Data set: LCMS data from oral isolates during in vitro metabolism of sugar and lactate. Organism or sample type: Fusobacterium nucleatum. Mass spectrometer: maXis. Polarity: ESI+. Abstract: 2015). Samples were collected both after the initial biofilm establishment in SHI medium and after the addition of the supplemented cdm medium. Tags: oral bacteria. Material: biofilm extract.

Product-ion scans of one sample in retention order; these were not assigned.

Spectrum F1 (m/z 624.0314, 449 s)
m/z	393.9663	455.9830	475.9964	477.9883	540.0049	558.0140	622.0298
intensity	4.2	3.9	4.0	6.7	11.3	4.5	100.0

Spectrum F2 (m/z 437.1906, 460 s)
m/z	199.1160	223.1399	228.9958	230.9546	267.0299	268.9260	295.9192	297.8979	306.8993	309.2152	313.2036	317.9552	337.1693	338.9187	357.0793	359.9697	377.9083	379.8297	390.9487	396.0097	403.4864	437.1926
intensity	6.7	9.9	7.3	7.8	5.8	7.1	10.6	9.2	6.3	7.0	5.4	6.1	6.2	5.8	6.3	6.1	8.3	6.2	7.6	7.7	9.6	100.0

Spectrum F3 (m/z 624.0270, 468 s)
m/z	331.9574	393.9681	475.9905	477.9920	540.0030	558.0148	622.0281
intensity	4.5	4.4	3.7	4.7	11.5	7.9	100.0

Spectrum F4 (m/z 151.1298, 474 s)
m/z	91.0620	107.0815	120.0789	121.0257	133.0879	134.0958	135.1038	136.1078	151.1305
intensity	3.0	4.1	8.7	4.9	3.4	49.9	100.0	9.6	16.5

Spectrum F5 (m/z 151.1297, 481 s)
m/z	107.0724	110.9728	118.0654	120.0790	122.0262	122.0634	133.0876	134.0954	135.1039	136.1071	146.0743	148.1114	149.1169	151.1305
intensity	3.1	3.2	3.1	12.9	3.1	3.1	4.1	37.9	100.0	28.2	3.6	3.0	3.1	33.7

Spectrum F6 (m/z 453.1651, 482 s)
m/z	135.0040	221.0725	239.9908	246.8841	258.9805	275.8729	284.9642	289.9141	305.2488	307.1398	315.3875	316.9197	319.0562	323.2289	329.9943	345.2350	375.1123	381.0679	414.9600	425.2967	435.3079	453.1659
intensity	7.5	5.5	9.7	5.3	6.4	5.7	4.7	4.7	4.7	5.5	6.2	5.7	5.6	5.3	7.2	4.9	5.8	5.3	6.0	5.5	7.5	100.0

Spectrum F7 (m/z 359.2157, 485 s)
m/z	135.0017	178.0232	184.9428	188.9154	216.9874	236.9023	255.9532	265.9675	274.9119	285.9529	288.1379	292.9311	297.9460	298.9327	305.9656	318.9496	319.0385	339.1423	344.3260	350.0181	357.1928	359.2195
intensity	16.6	14.5	13.5	14.2	13.7	14.0	13.7	14.2	12.8	13.7	14.9	12.8	12.3	13.7	18.7	13.5	13.5	15.6	13.7	18.0	15.2	100.0

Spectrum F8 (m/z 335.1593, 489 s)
m/z	98.9715	107.9681	149.1014	157.0966	159.9506	160.9186	174.9009	220.9631	246.9154	248.0802	250.1187	278.9624	280.9270	293.9471	299.2011	301.8750	304.9986	311.0623	313.2056	313.2529	316.2045	335.1615
intensity	19.0	13.6	19.6	18.1	15.7	12.5	19.0	16.3	14.8	18.1	17.8	13.6	14.8	19.6	12.2	16.0	29.7	12.8	14.8	14.5	17.5	100.0

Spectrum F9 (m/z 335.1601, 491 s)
m/z	135.0781	150.8954	157.1041	175.1090	191.1322	191.1817	195.9664	215.1123	233.1496	249.1566	257.1934	257.9472	276.0549	283.1967	294.9102	295.1837	307.9812	312.0600	317.2141	319.0031	333.2067	335.1622
intensity	13.8	13.0	16.8	18.0	14.4	16.3	14.6	17.7	16.6	13.5	13.3	16.0	17.4	14.9	13.5	21.5	18.0	15.2	13.0	13.8	18.0	100.0

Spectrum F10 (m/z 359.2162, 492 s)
m/z	133.0640	151.0813	156.9869	196.9565	208.1007	215.1736	221.1555	237.9818	248.9273	256.1316	271.8681	279.1287	280.9004	296.9198	308.9668	316.9093	328.9325	328.9974	355.8320	357.1989	357.2713	359.2199
intensity	11.3	16.7	12.6	13.5	12.1	12.4	12.1	13.2	12.1	16.9	15.4	11.7	10.6	11.9	13.2	15.8	11.1	12.4	11.9	46.2	14.5	100.0

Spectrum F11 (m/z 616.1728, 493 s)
m/z	168.0239	288.1343	342.9571	379.9613	385.8613	433.4578	464.9279	480.8364	483.4102	489.9124	495.8817	498.1588	499.1470	533.0121	554.1474	555.1561	557.1611	558.1693	598.7341	601.0593	613.4227	616.1757
intensity	12.5	13.6	10.6	12.7	13.0	15.6	14.0	13.2	13.2	14.3	9.9	12.5	11.2	13.0	10.6	28.9	57.5	24.6	12.7	10.2	11.2	100.0

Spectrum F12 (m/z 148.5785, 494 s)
m/z	94.0642	106.0034	120.0803	122.0951	124.0146	134.0957	135.1037	136.1080
intensity	4.9	4.1	6.0	4.8	4.4	27.1	100.0	5.9

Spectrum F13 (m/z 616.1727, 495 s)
m/z	169.9357	170.9647	245.0830	305.9063	324.1706	392.8751	411.9532	435.1999	438.4235	480.3652	497.4252	498.1465	508.9924	530.8964	556.1576	557.1617	557.2349	558.1651	576.0267	600.4739	602.2700	616.1766
intensity	11.5	9.2	8.1	8.8	6.8	6.9	9.5	10.9	9.5	8.2	11.2	11.2	13.3	8.4	7.8	100.0	7.5	37.4	7.1	8.9	7.9	64.3

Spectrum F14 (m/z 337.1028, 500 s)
m/z	147.0791	149.1256	172.0567	176.9546	188.9235	213.1028	219.1503	238.9375	246.9873	259.2015	265.1339	266.9192	271.2087	295.1931	297.1082	298.1382	301.2355	304.2482	307.6876	332.2251	335.1443	337.1046
intensity	5.4	6.6	4.8	6.1	5.1	5.6	5.5	4.8	7.8	6.0	6.6	6.4	7.2	6.0	6.7	5.6	5.7	7.6	5.0	4.5	5.2	100.0

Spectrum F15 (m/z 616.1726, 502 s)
m/z	219.2298	337.1067	361.1750	384.9431	416.9935	464.9751	485.3725	498.1470	499.1489	505.9661	544.1432	555.1732	556.4073	557.1626	558.1675	559.1682	559.4348	560.1631	571.0222	614.1713	614.2047	616.1757
intensity	6.1	8.6	6.1	5.3	5.4	5.2	5.0	10.2	6.5	5.8	5.9	7.9	5.1	62.0	25.1	5.0	5.5	7.5	5.6	7.5	8.4	100.0

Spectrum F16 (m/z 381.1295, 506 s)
m/z	104.9109	105.0330	140.0403	214.9108	215.9215	228.0811	229.1253	231.9567	234.9336	239.1098	254.1732	258.8681	287.9756	325.1245	337.8569	338.9956	343.1220	351.0203	352.0240	360.0111	374.2763	381.1324
intensity	7.5	7.2	8.1	7.1	8.3	5.9	7.3	7.3	5.9	6.4	7.5	6.6	6.5	7.0	6.2	10.5	6.2	7.6	8.3	7.7	5.9	100.0

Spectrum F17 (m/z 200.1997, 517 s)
m/z	101.9518	102.0924	108.9630	114.9566	122.9490	128.9516	135.9491	136.9931	137.1002	142.9927	143.1260	144.0585	158.9669	159.0759	167.0039	172.1039	176.9785	177.0844	178.9591	179.0869	188.0875	200.1992
intensity	12.5	14.0	15.0	10.9	9.9	17.5	12.5	10.5	12.1	11.5	11.1	10.1	16.1	11.7	12.1	12.1	11.3	15.6	12.8	16.7	13.4	100.0

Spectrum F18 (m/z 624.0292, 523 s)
m/z	289.9446	331.9543	393.9705	413.9776	455.9857	475.9909	477.9902	540.0065	558.0146	622.0291
intensity	3.9	3.5	7.2	5.4	4.3	4.7	7.1	17.7	5.5	100.0

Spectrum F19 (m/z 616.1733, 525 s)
m/z	234.9031	285.1893	320.0840	331.2391	385.1697	393.9686	397.9565	412.9152	457.9893	491.9595	498.1491	528.1029	540.0009	555.1723	557.1633	558.1685	558.7148	559.1712	569.1785	590.7937	614.1868	616.1733
intensity	12.5	11.5	9.1	12.4	9.5	10.6	10.9	14.9	9.0	9.7	12.9	9.7	9.1	24.5	57.7	37.6	9.9	9.1	10.6	10.2	16.3	100.0

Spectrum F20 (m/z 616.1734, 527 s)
m/z	275.9787	287.2380	290.9247	305.1028	309.1836	314.8575	334.9258	355.1900	382.6935	422.3631	424.2220	469.3455	479.9291	555.1658	557.1653	558.1553	559.1634	566.8875	572.1511	577.0159	614.1744	616.1749
intensity	9.7	8.3	7.7	6.8	6.4	7.2	6.3	6.7	8.0	7.9	6.8	6.7	6.4	13.3	78.6	19.4	19.4	6.4	8.4	6.7	8.0	100.0

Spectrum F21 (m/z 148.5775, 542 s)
m/z	120.0811	134.0952	135.1044
intensity	4.7	20.6	100.0

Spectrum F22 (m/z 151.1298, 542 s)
m/z	120.0811	122.0937	134.0957	135.1041	136.1068	151.1306
intensity	6.9	3.3	40.2	100.0	12.9	15.4

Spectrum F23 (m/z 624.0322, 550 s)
m/z	289.9388	290.9269	351.9599	393.9701	413.9800	455.9843	475.9911	477.9847	540.0038	558.0167	622.0282
intensity	3.2	3.6	3.6	6.9	3.3	4.5	3.6	5.5	11.2	4.6	100.0

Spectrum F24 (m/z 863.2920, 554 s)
m/z	242.2853	243.2926	244.2923	278.1850	381.0912	493.4341	514.2955	540.0269	568.3575	569.0551	596.7976	622.0286	623.0322	624.0279	639.8859	644.9908	651.9899	727.9343	755.1226	776.3635	791.7832	820.8464
intensity	34.3	10.0	8.3	8.5	9.1	10.2	9.8	12.7	11.8	10.0	8.7	100.0	47.0	12.3	8.2	8.3	8.5	10.0	13.1	8.5	10.0	11.1

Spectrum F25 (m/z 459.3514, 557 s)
m/z	200.0325	255.0338	260.9250	261.8968	264.8618	294.8348	297.0157	311.1991	332.3848	339.2865	346.3675	348.3891	362.4396	399.0015	401.2433	408.4945	414.8993	418.4622	419.2513	425.7074	446.7050	459.3532
intensity	8.7	8.2	6.7	11.2	9.4	6.6	11.7	6.4	8.8	6.4	8.1	10.3	9.7	8.1	7.5	8.8	8.7	9.9	24.5	8.7	7.8	100.0

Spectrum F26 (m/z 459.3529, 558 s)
m/z	107.0848	178.1692	184.9263	189.0850	192.9551	209.1067	275.9755	337.0673	351.8785	357.0267	370.8958	398.2029	401.2468	402.4277	408.2375	419.2464	420.8799	423.0670	427.8206	449.0890	453.2232	459.3530
intensity	10.7	9.0	10.9	12.8	8.8	8.1	8.3	9.4	12.2	9.4	10.5	14.1	12.0	11.7	8.6	27.2	8.1	11.8	14.7	8.1	8.5	100.0

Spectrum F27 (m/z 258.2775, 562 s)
m/z	97.0995	117.9603	131.1060	134.9254	150.0190	182.9534	184.0750	190.0413	195.9607	199.9987	212.9954	221.9523	228.1292	228.9898	231.2329	234.1107	234.9947	239.2422	256.2621	258.2792
intensity	4.8	4.3	7.0	3.9	5.9	4.7	4.6	5.3	4.3	5.8	4.0	7.2	4.5	3.0	4.8	5.9	7.1	4.9	5.1	100.0

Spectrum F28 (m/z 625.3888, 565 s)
m/z	164.9577	214.1761	288.9413	290.9305	309.9503	310.0274	311.2340	336.9486	343.2261	353.9583	393.9774	414.9923	415.9695	455.9860	475.9874	477.9892	540.0041	541.0196	558.0159	622.0278	623.0295	625.3925
intensity	3.9	3.6	3.8	4.5	5.1	3.8	3.6	4.1	5.7	4.6	6.4	5.5	6.3	11.9	4.1	4.9	11.7	6.4	5.1	100.0	18.3	8.7

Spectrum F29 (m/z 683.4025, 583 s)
m/z	121.0649	306.2997	338.1125	341.2087	342.2092	342.3239	343.2249	354.1892	365.1352	366.1378	366.9431	367.1491	409.8352	449.2574	458.9437	554.0110	580.4054	642.8040	665.1973	680.9313	681.4052	683.4065
intensity	7.4	11.9	7.1	74.9	17.2	7.7	7.8	7.8	100.0	40.3	7.1	13.2	8.9	9.6	7.2	7.2	8.8	7.7	10.9	8.2	7.5	25.1

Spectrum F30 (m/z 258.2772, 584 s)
m/z	107.9701	135.1034	137.1328	184.0560	190.9587	195.8938	196.9649	197.9129	216.1203	232.9276	236.8103	239.0112	240.1202	245.1266	256.1664	256.2998	258.2791
intensity	21.0	15.1	14.2	21.9	17.7	17.2	12.7	10.1	16.9	13.0	20.1	10.1	23.1	8.9	14.2	21.6	100.0
